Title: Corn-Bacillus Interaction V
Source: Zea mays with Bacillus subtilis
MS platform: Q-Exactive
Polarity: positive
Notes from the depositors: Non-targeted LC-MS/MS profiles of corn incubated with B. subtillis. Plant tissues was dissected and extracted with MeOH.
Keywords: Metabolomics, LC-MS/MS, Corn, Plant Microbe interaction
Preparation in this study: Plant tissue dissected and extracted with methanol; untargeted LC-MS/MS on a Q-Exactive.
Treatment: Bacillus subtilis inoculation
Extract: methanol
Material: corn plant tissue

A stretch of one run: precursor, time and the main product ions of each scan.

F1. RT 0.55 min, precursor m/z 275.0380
strong (>30%): 204.0632 259.0688 257.0268 275.0369 112.0369
medium (5-30%): 229.0587 188.0346 253.8852 174.9713 84.9605 150.0568 94.0273 215.9048 258.0334 160.0385
weak (<5%): 235.1710 215.0188 85.0291 215.0556 97.0292 99.0447 110.0250 197.8931 210.9529 84.0816 182.0825 131.9518 253.9994 97.9749 215.9732 81.0342

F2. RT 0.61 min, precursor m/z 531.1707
strong (>30%): 277.0789 204.0631 259.0684
medium (5-30%): 112.0370 278.0868 188.0342
weak (<5%): 205.0692 259.0437 94.0271 229.0610 260.0744 267.1219

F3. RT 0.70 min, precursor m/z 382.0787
strong (>30%): 185.0421 257.0999 231.0479 220.1201
medium (5-30%): 382.0759 297.0969 136.0632 252.0758 203.0551 213.0267 186.0480 263.0951 297.0614 104.9933 85.0293 277.0890
weak (<5%): 215.0248 203.0718 105.0705 225.0399 147.0061 202.1115 157.0481 139.0403 138.0562 243.0652 207.0267 169.0485 109.0299 107.8480 140.0702

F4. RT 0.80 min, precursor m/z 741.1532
strong (>30%): 382.0744 185.0419 231.0479
medium (5-30%): 437.0400 383.0852 203.0555 419.0348 282.0496 268.0171 264.0375 256.0152 280.0157
weak (<5%): 363.0458 96.9660 224.9670 240.0141 79.0276 127.0122

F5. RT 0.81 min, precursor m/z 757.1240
strong (>30%): 280.0122 265.9974 256.0128 298.0225 240.0184 457.0204
medium (5-30%): 226.0055 258.0325 577.0731 238.0055 268.0173 247.9898 475.0310 244.0156 359.0238 84.9602 417.0276 198.0094 322.0260 401.0327 296.0113 377.0358 274.0266 517.0413 254.0004 214.0046 98.9763 210.0102 263.9846 223.8630 382.0507 338.0211 198.9857 279.2032
weak (<5%): 242.2804 114.9759

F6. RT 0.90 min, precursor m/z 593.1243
strong (>30%): 382.0738 185.0418 231.0516
medium (5-30%): 383.0873 203.0552 329.1714 317.0991 410.1397 553.5782 169.0502 341.1629 472.1658

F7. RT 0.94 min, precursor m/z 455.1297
strong (>30%): 138.0550 263.0910 166.0499 291.0904 171.0653 208.0604 163.0390 258.0759 152.0709 290.1016 318.0957
medium (5-30%): 110.0600 203.0708 230.0810 234.9901 264.0947 139.0390 153.0545 317.0774 332.0819 292.0939 259.0633 231.0652 157.0494 244.0601 276.0903 364.1102 216.0685 147.0458 314.0705 304.0862 175.0781 382.1203 111.0453 262.1117 277.9784

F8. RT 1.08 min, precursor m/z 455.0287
strong (>30%): 163.0390 294.0940
medium (5-30%): 237.0111 171.0673 275.9761 145.0303 164.0444 429.0778 252.9821 439.0582
weak (<5%): 330.9937 411.0662 138.0562 409.0275 234.9712 147.0457 302.9968 135.0448 166.0519 235.9675 255.0196 177.0569 276.9798 234.9921 405.8224 220.0620 172.2046 295.0999 258.0781 117.0343 111.0449 325.8350

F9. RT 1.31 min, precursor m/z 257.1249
strong (>30%): 140.0682
medium (5-30%): 234.9613 84.9606 216.9537 217.9630 155.0832 233.9344 234.9352 176.8473 164.1082
weak (<5%): 84.9558 95.0360

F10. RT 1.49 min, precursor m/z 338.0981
strong (>30%): 147.0440 166.0501
medium (5-30%): 212.0554 238.0856 127.0512 180.0681 218.0472 315.8895
weak (<5%): 184.1715 187.0512 154.0512 195.0786 278.0803 168.0670 141.0671 119.0499 111.1253 148.0495 199.2563 162.0559 331.0208 296.1535 325.9178 235.0725 140.0731

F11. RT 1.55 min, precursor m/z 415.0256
strong (>30%): 163.0390 132.9871
medium (5-30%): 119.0093 164.0421 234.9821 145.0286 225.0175 135.0456
weak (<5%): 305.0251 144.9882 223.0210 155.0094

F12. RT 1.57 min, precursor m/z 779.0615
strong (>30%): 163.0389 237.0070 454.9972 255.0172
medium (5-30%): 218.9965 177.0073 264.9864 164.0426 409.0095 158.9986 273.0284 436.9869 275.0270 238.0136 150.9930 145.0304 202.9890 283.0005 131.0033 220.9991 135.0455 391.0056 293.0373 303.0211 456.0077 427.0233 295.0161 149.0134
weak (<5%): 236.9851 454.9400 190.9884 277.0045 112.9920 322.9942 256.0243 254.9924

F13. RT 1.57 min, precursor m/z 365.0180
strong (>30%): 202.9864 184.9753 255.0178 273.0320
medium (5-30%): 163.0409 237.0103 203.0547 122.0699 82.0051

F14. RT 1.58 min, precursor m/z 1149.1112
strong (>30%): 163.0390 237.0071 454.9975
medium (5-30%): 255.0175 264.9905 409.0145 436.9959 283.0018 273.0296 177.0080 145.0290 218.9996 456.0051 164.0440 220.9990 135.0451 150.9927 238.0145 131.0026
weak (<5%): 158.9982 684.3928 295.0162 1096.8927 293.0341 215.7468 617.0305 623.2987 1072.5818 391.0037 349.0116 322.9989 500.6517 624.2736 233.2531 651.4258 260.0253

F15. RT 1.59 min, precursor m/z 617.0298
strong (>30%): 163.0390 454.9977 237.0070 264.9863 150.9915 255.0172 177.0070
medium (5-30%): 220.9973 282.9966 158.9987 131.0016 436.9871 208.9967 132.9808 149.0122 145.0286 273.0277 456.0001 190.9860 164.0420 218.9997 247.0163 169.0043 112.9923 238.0135 202.9891 322.9980 207.0208 100.9918 135.0458 335.0015 173.0146 246.9799 172.9779 277.0056 140.9875

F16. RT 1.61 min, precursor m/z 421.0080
strong (>30%): 269.9817 251.9712 335.9919 354.0027 361.9719
medium (5-30%): 317.9815 311.9911 379.9828 287.9922 270.9851 163.0414 265.9546 337.0021 223.9799 252.9795
weak (<5%): 335.9558 205.9681 362.9777 318.9903 355.0113 247.9420 380.9940 199.7798 196.1036 81.0497

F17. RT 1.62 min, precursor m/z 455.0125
strong (>30%): 255.0175 237.0069 273.0276 163.0390
medium (5-30%): 339.0396 238.0145 256.0253 321.0332 218.9992 274.0336 164.0446
weak (<5%): 138.0566 158.9981 303.0227 293.0360 177.0099 211.0304 277.0043 145.0289 295.0163 166.0522 296.0190 128.9911 395.1824 135.0457 285.7471 305.0247 213.0551 180.1928

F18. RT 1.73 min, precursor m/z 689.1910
strong (>30%): 346.1011 366.0797
medium (5-30%): 218.0426 347.1038 202.0474 367.0830 164.0341 314.0733 176.0319 185.0420
weak (<5%): 203.0515 165.0378 182.0446 231.0478 186.0162

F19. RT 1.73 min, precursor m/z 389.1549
strong (>30%): 154.0499
medium (5-30%): 149.0234 163.0391 136.0394 155.0534 161.0598
weak (<5%): 164.0459 140.0708 193.0860 145.0302

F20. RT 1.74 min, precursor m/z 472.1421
strong (>30%): 472.1424 442.1329
medium (5-30%): 410.1053 278.0632 248.0526 443.1336 203.0526 163.0410
weak (<5%): 178.0500 292.0832 411.1159 185.0443 230.0455 412.1262 310.0906 147.0453 191.0571 263.0421 218.0455 261.0621 311.1483 361.1712 121.9708 162.0566 252.0869

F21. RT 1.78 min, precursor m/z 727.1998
strong (>30%): 140.0706 139.0628 263.0331 228.0866 338.0647 181.0612
medium (5-30%): 163.0407 152.0721 150.0559 147.0459 390.1445 284.1254 708.2971 228.0660 148.0771
weak (<5%): 285.0973 123.0720 122.8488 76.0052

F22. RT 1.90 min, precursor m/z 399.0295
strong (>30%): 147.0441
medium (5-30%): 132.0445 148.0473 119.0492 132.9872
weak (<5%): 239.0927 234.9863 91.0552 127.0406

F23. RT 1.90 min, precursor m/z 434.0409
strong (>30%): 239.0227 257.0331
medium (5-30%): 202.9861 147.0441 184.9758 305.0321 240.0263 284.0758 323.0437 221.0123 258.0362 140.0705 349.0293 213.0468 239.0000
weak (<5%): 158.9983 195.0356 257.0078 139.0404 166.0512 263.0056

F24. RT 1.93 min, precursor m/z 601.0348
strong (>30%): 147.0441 454.9984
medium (5-30%): 264.9866 150.9914 239.0237 177.0070 158.9967 131.0016 149.0122 282.9970 436.9865 148.0475 257.0334 119.0491 207.0209 221.0156 220.9993 112.9909 132.9808 456.0014 169.0023 297.0271 248.0526 208.9968 202.9886 190.9866 187.0277
weak (<5%): 219.0175 322.9917 174.9920 100.9911 229.0053 393.0116 247.0120 246.9759 189.0069

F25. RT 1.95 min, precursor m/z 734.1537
strong (>30%): 380.0954 178.0499 179.0533
medium (5-30%): 196.0614 381.0988 218.0425 180.0554 194.0446 166.0500 197.0641 150.0545 195.0483
weak (<5%): 185.0445 380.0496 212.0591 167.0555 151.0603 382.1047 198.0683 378.1314

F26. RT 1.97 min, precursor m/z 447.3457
strong (>30%): 197.0379
medium (5-30%): 224.0557 285.0536 196.0604 267.0427 198.0412 287.0593 194.0450 166.0519 269.0590 207.0225 199.0372
weak (<5%): 286.0598 239.0526 242.0698 268.0516 301.0898 181.0396 85.0292 235.0199

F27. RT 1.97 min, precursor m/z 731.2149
strong (>30%): 178.0498
medium (5-30%): 196.0604 194.0447 166.0499 179.0533 150.0550 212.0553
weak (<5%): 197.0638 195.0484

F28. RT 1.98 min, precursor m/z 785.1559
strong (>30%): 185.0420 294.0277 312.0384 254.0333 485.0501 176.0318 280.0125 240.0179
medium (5-30%): 270.0277 412.0887 258.0285 272.0443 282.0280 262.0023 429.0608 387.0497 84.9598 252.0179 224.0228 277.9964 226.0388 228.0175 194.0129 288.0382 212.0230 268.0126 486.0530 186.0461 292.0125 310.0224 503.0625 411.0499 405.0610 369.0410 259.0414 427.0440

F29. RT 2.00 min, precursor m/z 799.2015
strong (>30%): 426.1006 185.0420 231.0475
medium (5-30%): 427.1038 203.0524 396.0901 191.0551 209.9846 186.0456 266.9816
weak (<5%): 232.0508 166.0499 239.9954 409.0978 291.9895 218.0424 249.9791 169.0471 246.0373 428.1073 427.0202 397.0930 190.0476 267.9891 234.9904 265.9736 375.0274 495.0844 224.9718 309.9995 255.9902

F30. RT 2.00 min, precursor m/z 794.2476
strong (>30%): 224.0553 196.0603 242.0657
medium (5-30%): 194.0447 166.0498 225.0591 181.0368 212.0552 197.0637 243.0690 153.0544
weak (<5%): 137.0471 85.0284 447.3463 195.0484

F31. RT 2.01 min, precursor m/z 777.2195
strong (>30%): 194.0447 224.0553 166.0499 196.0604 212.0553
medium (5-30%): 242.0657 181.0368 225.0591 195.0482 167.0532 197.0638 153.0543
weak (<5%): 137.0471 110.0599 123.0440 213.0589 138.0552 95.0491 243.0690 122.0600 85.0284

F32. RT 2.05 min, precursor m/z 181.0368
strong (>30%): 181.0369 166.0135 163.0390 113.9637
medium (5-30%): 131.9743 159.9689 167.0174 135.0441 145.0287 146.0186 137.0114 141.9586 164.0460 95.0127 138.0552 111.9683
weak (<5%): 140.0704 165.0431 150.0550 166.0496 125.0610 123.0815 95.0501 163.1137 153.0561 139.9837 123.0453 90.9486 152.0724 137.0487 117.0349 122.0613 162.0569 140.0482 80.0141 110.0610

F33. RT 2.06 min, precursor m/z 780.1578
strong (>30%): 185.0420 396.0905 231.0475 177.0548
medium (5-30%): 203.0527 194.0447 166.0500 199.0364 397.1015 85.0292 186.0481 196.0631 145.0303 224.0586 407.0686 216.0297 398.0725
weak (<5%): 232.0530 184.0753 147.0454 219.0199 195.0511 212.0566 312.0417 296.0645 379.0920 96.0188 137.0497 329.0583

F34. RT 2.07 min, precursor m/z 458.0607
strong (>30%): 294.0277 254.0334 312.0381 272.0437 270.0280
medium (5-30%): 288.0386 292.0133 282.0281 84.9597 252.0219 237.0313 313.0424 310.0284 273.0515 226.0423 98.9764 219.0210 295.0354 116.9871 255.0408 162.9936 158.9986 144.9827 328.0401 271.0356 240.0214 177.0092 293.9975
weak (<5%): 247.0151 128.9872 352.0393 370.0502 146.9978 268.0154 286.0265 133.0873

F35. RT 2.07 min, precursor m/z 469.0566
strong (>30%): 171.0651
medium (5-30%): 220.0580 234.9899 157.0495 291.9894 158.9740 111.0440 166.0502 216.9793 249.9790 153.0544 177.0570 239.9955 255.9902 309.9996 144.9584 83.0492 279.9895 303.9941
weak (<5%): 172.0709 267.9932 186.9713 269.0369 382.0284 292.9981 287.0484 209.9878 334.0068 90.9485 132.9599 221.9885 138.0566 185.0833 283.9885 319.9892 157.0878

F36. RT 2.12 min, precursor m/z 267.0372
strong (>30%): 84.9598
medium (5-30%): 102.9702 267.0367 258.0281 240.0185 136.0617 224.0232 165.0424 214.0181 242.0371 120.9823
weak (<5%): 138.0564 194.0309 212.0254 250.0070 122.0616 181.0858 209.0018 189.0385 194.0148 227.0128

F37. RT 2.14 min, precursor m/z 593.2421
strong (>30%): 593.2412
medium (5-30%): 431.1891 325.0758 432.1998
weak (<5%): 337.0753 365.1128 457.1193 161.0229 409.0984 358.1449 194.0470 379.0861 349.0761 403.0880 391.0841 370.6808 166.0516 347.0965 153.9604 147.0453 219.9198 397.2095 308.2886

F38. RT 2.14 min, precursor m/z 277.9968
strong (>30%): 84.9598
medium (5-30%): 102.9702 120.9808 86.0965
weak (<5%): 277.9965 248.0529 240.0179 258.0280 228.0182

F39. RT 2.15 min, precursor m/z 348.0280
strong (>30%): 209.9848 239.9958 181.9898 255.9900 265.9742
medium (5-30%): 237.9794 212.0008 221.9848 307.0006 151.9794 212.9851 325.0114 210.9875 283.9846 285.9901 225.9796 243.9789 169.9898 241.0017 256.9925 230.9951 164.0341 95.0492 200.0004 128.9632 250.0022 90.9486 227.9966
weak (<5%): 113.9637 270.0289 268.0165 266.9767 123.0439 230.0129 136.0392 222.9563

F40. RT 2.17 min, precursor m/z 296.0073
strong (>30%): 84.9598 256.0194
medium (5-30%): 296.0069 102.9702 200.0297 274.0297 277.9966 232.9276 250.0710 120.9809 246.0353 217.0856 250.9391
weak (<5%): 201.0372 240.0177 241.0005 254.0238 263.1146 258.0282 222.9917 218.0425 268.0128 189.0909 95.0491 257.0231 198.0343 204.9335 190.0496 231.0285 215.0219 84.0445
